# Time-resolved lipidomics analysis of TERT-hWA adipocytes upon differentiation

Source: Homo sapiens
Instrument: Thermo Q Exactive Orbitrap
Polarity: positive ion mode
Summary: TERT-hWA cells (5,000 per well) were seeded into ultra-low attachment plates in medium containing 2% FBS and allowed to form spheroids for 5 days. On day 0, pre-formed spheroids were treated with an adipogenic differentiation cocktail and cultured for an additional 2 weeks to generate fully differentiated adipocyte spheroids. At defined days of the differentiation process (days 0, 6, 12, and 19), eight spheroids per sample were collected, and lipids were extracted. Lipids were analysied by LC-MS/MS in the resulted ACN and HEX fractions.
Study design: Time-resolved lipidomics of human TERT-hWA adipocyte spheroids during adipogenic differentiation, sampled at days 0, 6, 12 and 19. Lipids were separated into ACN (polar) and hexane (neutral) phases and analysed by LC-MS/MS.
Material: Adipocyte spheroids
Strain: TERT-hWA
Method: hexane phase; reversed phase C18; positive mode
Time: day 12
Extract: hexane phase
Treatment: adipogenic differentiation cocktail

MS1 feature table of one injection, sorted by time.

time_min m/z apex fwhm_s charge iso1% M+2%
15.71 670.5987 1.6e5 37 1 45 -
15.71 437.8758 1.3e5 744 - - -
15.71 847.7403 1.2e5 29 - - -
15.71 481.3323 1.0e5 11 - - -
15.71 675.5549 8.7e4 21 - - -
15.71 911.7082 6.9e4 32 - - -
15.71 350.9875 6.7e4 169 - - -
15.75 848.7384 1.2e5 48 - - -
15.75 336.1290 9.9e4 370 - - -
15.75 575.5058 8.9e4 11 - - -
15.75 462.1473 7.7e4 163 - - -
15.75 469.3298 7.4e4 121 - - -
15.75 415.2728 6.5e4 115 - - -
15.80 799.5075 1.5e5 11 - - -
15.80 783.5343 1.5e5 11 - - -
15.80 829.7285 1.4e5 13 1 42 -
15.80 274.8816 8.9e4 838 - - -
15.80 743.5599 8.8e4 11 - - -
15.80 274.2016 4.8e4 29 - - -
15.80 293.1735 4.4e4 27 - - -
15.84 778.5779 2.5e5 16 1 57 -
15.84 288.1807 4.4e4 16 - - -
15.89 549.4883 2.4e5 43 1 36 -
15.89 821.7230 2.3e5 13 1 60 -
15.89 547.4732 1.3e5 19 - - -
15.93 810.7191 2.4e5 29 1 55 -
15.93 815.6737 2.4e5 29 1 48 -
15.93 313.1622 5.6e4 110 - - -
15.98 893.7218 3.6e5 64 1 64 -
15.98 817.6891 3.3e5 16 1 60 -
15.98 812.7343 3.3e5 16 1 53 -
15.98 871.6682 9.0e4 11 - - -
15.98 846.7557 7.7e4 19 - - -
15.98 909.6938 7.0e4 35 - - -
15.98 269.1364 5.2e4 48 - - -
15.98 915.7858 5.1e4 29 - - -
16.07 857.6632 2.4e5 37 1 64 -
16.07 755.6167 7.6e4 13 - - -
16.07 835.6048 6.5e4 13 - - -
16.11 883.6789 2.9e5 67 1 57 -
16.11 838.6932 2.0e5 16 - - -
16.11 840.6971 1.4e5 16 - - -
16.11 845.6519 1.0e5 27 - - -
16.11 876.7697 8.6e4 67 - - -
16.11 887.7545 7.4e4 11 - - -
16.11 710.6826 7.3e4 13 - - -
16.11 326.2542 5.8e4 557 - - -
16.16 794.7237 2.7e5 19 1 58 -
16.16 780.7080 1.6e5 21 1 52 -
16.16 812.6774 1.2e5 16 - - -
16.16 767.6888 1.0e5 24 - - -
16.16 437.3629 9.6e4 19 - - -
16.16 626.8453 8.9e4 507 - - -
16.16 881.7213 6.3e4 35 - - -
16.20 428.1994 8.0e4 343 - - -
16.20 753.6802 7.3e4 19 - - -
16.20 715.6515 6.1e4 11 - - -
16.20 470.2464 4.9e4 29 - - -
16.24 529.4625 3.8e5 19 1 37 -
16.24 809.6081 1.9e5 32 1 58 -
16.24 669.5441 1.4e5 16 - - -
16.24 664.5882 1.4e5 16 1 51 -
16.24 692.6202 7.9e4 13 - - -
16.24 332.2064 6.6e4 147 - - -
16.24 270.9781 5.6e4 53 - - -
16.29 878.7811 1.2e5 72 1 66 -
16.29 741.6697 9.1e4 21 - - -
16.33 820.7401 1.8e5 13 - - -
16.33 883.7363 9.8e4 35 - - -
16.33 817.7137 9.2e4 16 - - -
16.33 806.7243 8.3e4 11 - - -
16.33 906.8217 5.8e4 53 - - -
16.33 779.6970 4.7e4 16 - - -
16.38 794.6362 3.3e5 29 - - -
16.38 647.5592 1.4e5 13 - - -
16.38 852.7663 1.2e5 45 - - -
16.38 642.6043 1.1e5 13 - - -
16.38 857.7213 8.6e4 11 - - -
16.38 914.7812 7.2e4 128 1 72 -
16.38 719.8552 5.6e4 45 - - -
16.42 819.6489 2.7e5 45 1 58 -
16.42 835.6229 8.3e4 43 - - -
16.42 253.2163 5.9e4 80 - - -
16.42 281.1652 5.9e4 265 - - -
16.42 299.1470 5.7e4 59 - - -
16.42 269.1750 5.4e4 32 - - -
16.42 271.2272 5.2e4 27 - - -
16.42 262.1654 4.8e4 40 - - -
16.47 864.7093 3.8e5 13 1 56 -
16.47 869.6646 2.6e5 13 1 64 -
16.47 885.6390 1.2e5 13 - - -
16.47 269.1364 5.7e4 37 - - -
16.51 843.6506 9.4e4 13 - - -
16.51 849.7549 7.2e4 13 - - -
16.51 411.3473 5.3e4 16 - - -
16.51 470.8128 5.2e4 37 - - -
16.51 376.0605 4.8e4 37 - - -
16.56 776.6776 2.5e5 29 1 49 -
16.56 410.8568 2.2e5 814 - - -
16.56 781.6331 1.4e5 32 1 57 -
16.56 425.2153 7.5e4 430 - - -
16.56 402.8251 5.9e4 40 - - -
16.56 276.8788 5.8e4 40 - - -
16.56 408.9177 4.4e4 13 - - -
16.56 703.5276 4.4e4 24 - - -
16.60 756.6207 1.3e5 35 - - -
16.60 383.3314 1.2e5 24 - - -
16.60 911.7091 1.1e5 70 - - -
16.60 344.8661 1.1e5 838 - - -
16.60 422.3270 8.1e4 427 - - -
16.60 855.7060 7.6e4 29 - - -
16.60 384.2081 6.1e4 53 - - -
16.64 896.7401 3.6e5 72 - - -
16.64 505.8637 1.1e5 648 - - -
16.64 450.3585 5.4e4 174 - - -
16.64 335.1751 5.1e4 16 - - -
16.64 285.2428 4.8e4 29 - - -
16.64 478.1792 4.7e4 21 - - -
16.69 919.7374 7.9e4 85 - - -
16.69 469.3298 7.9e4 37 - - -
16.69 442.3037 5.0e4 19 - - -
16.69 349.0607 4.8e4 19 - - -
16.73 383.2045 2.9e5 438 - - -
16.73 920.3130 2.3e5 13 1 82 71
16.73 255.0590 1.9e5 179 - - -
16.73 672.6279 1.3e5 13 - - -
16.73 650.6462 1.2e5 13 - - -
16.73 573.8510 9.2e4 438 - - -
16.73 348.9906 6.9e4 174 - - -
16.73 267.1581 6.6e4 48 - - -
16.73 567.3222 6.6e4 45 - - -
16.73 311.2564 6.2e4 37 - - -
16.73 536.8036 5.5e4 35 - - -
16.73 604.7909 5.2e4 24 - - -
16.73 352.2482 5.2e4 21 - - -
16.73 334.3319 4.9e4 19 - - -
16.73 271.1155 4.7e4 24 - - -
16.78 698.6304 2.2e5 24 1 55 -
16.78 732.6171 1.8e5 16 - - -
16.78 737.5749 1.7e5 13 - - -
16.78 913.7267 1.7e5 29 1 57 -
16.78 899.6984 9.2e4 30 - - -
16.78 554.4636 6.2e4 29 - - -
16.78 427.8472 6.0e4 102 - - -
16.78 701.4102 4.5e4 13 - - -
16.82 885.6949 2.8e5 21 - - -
16.82 755.6174 2.4e5 37 - - -
16.82 703.5858 1.5e5 16 - - -
16.82 616.8164 9.3e4 661 - - -
16.82 771.5914 7.8e4 29 - - -
16.82 415.2726 6.5e4 48 - - -
16.82 331.2231 5.8e4 384 - - -
16.87 861.6386 1.7e5 13 - - -
16.91 887.7101 3.8e5 16 1 55 -
16.91 836.6571 3.0e5 11 1 56 -
16.91 702.8642 1.8e5 513 - - -
16.91 849.7531 1.1e5 11 - - -
16.96 940.6830 2.7e5 13 1 63 -
16.96 1083.3295 8.9e4 13 1 108 -
16.96 699.5973 8.9e4 13 - - -
16.96 912.7150 7.4e4 37 - - -
17.00 1010.7608 2.7e5 16 1 75 -
17.00 996.7453 1.6e5 13 1 98 -
17.00 909.6386 8.9e4 11 - - -
17.00 257.1362 8.9e4 395 - - -
17.00 859.6781 8.0e4 27 - - -
17.00 575.5053 7.9e4 13 - - -
17.00 880.7970 7.8e4 11 - - -
17.05 846.7551 3.4e5 19 1 58 -
17.05 791.6351 2.2e5 13 - - -
17.05 790.7914 1.1e5 13 - - -
17.05 922.7570 8.3e4 43 - - -
17.05 802.6936 6.1e4 38 - - -
17.05 613.1843 6.0e4 86 - - -
17.09 519.4416 3.0e5 13 1 28 -
17.09 832.7410 2.9e5 13 1 59 -
17.09 916.7969 1.7e5 107 1 66 -
17.09 795.7100 1.6e5 11 - - -
17.09 853.6094 1.5e5 13 1 71 -
17.09 547.4731 1.4e5 11 - - -
17.09 765.5792 1.4e5 220 - - -
17.09 906.7759 1.2e5 21 - - -
17.09 999.6094 1.2e5 13 - - -
17.09 735.6311 9.5e4 11 - - -
17.09 388.2548 5.9e4 88 - - -
17.13 848.7697 3.9e5 32 - - -
17.13 493.4254 1.0e5 16 - - -
17.13 571.4618 6.6e4 233 - - -
17.13 833.2420 5.6e4 30 - - -
17.18 918.8119 2.4e5 64 1 67 -
17.18 887.6548 1.9e5 22 1 51 -
17.18 764.6052 1.7e5 22 1 52 -
17.18 764.6195 1.3e5 27 1 62 -
17.18 828.8105 1.0e5 489 - - -
17.18 924.6497 9.3e4 22 - - -
17.18 701.2548 5.1e4 19 - - -
17.23 834.7541 2.2e5 30 1 73 -
17.23 764.7352 1.5e5 24 1 46 -
17.23 521.4576 1.4e5 14 - - -
17.23 921.7517 1.2e5 64 - - -
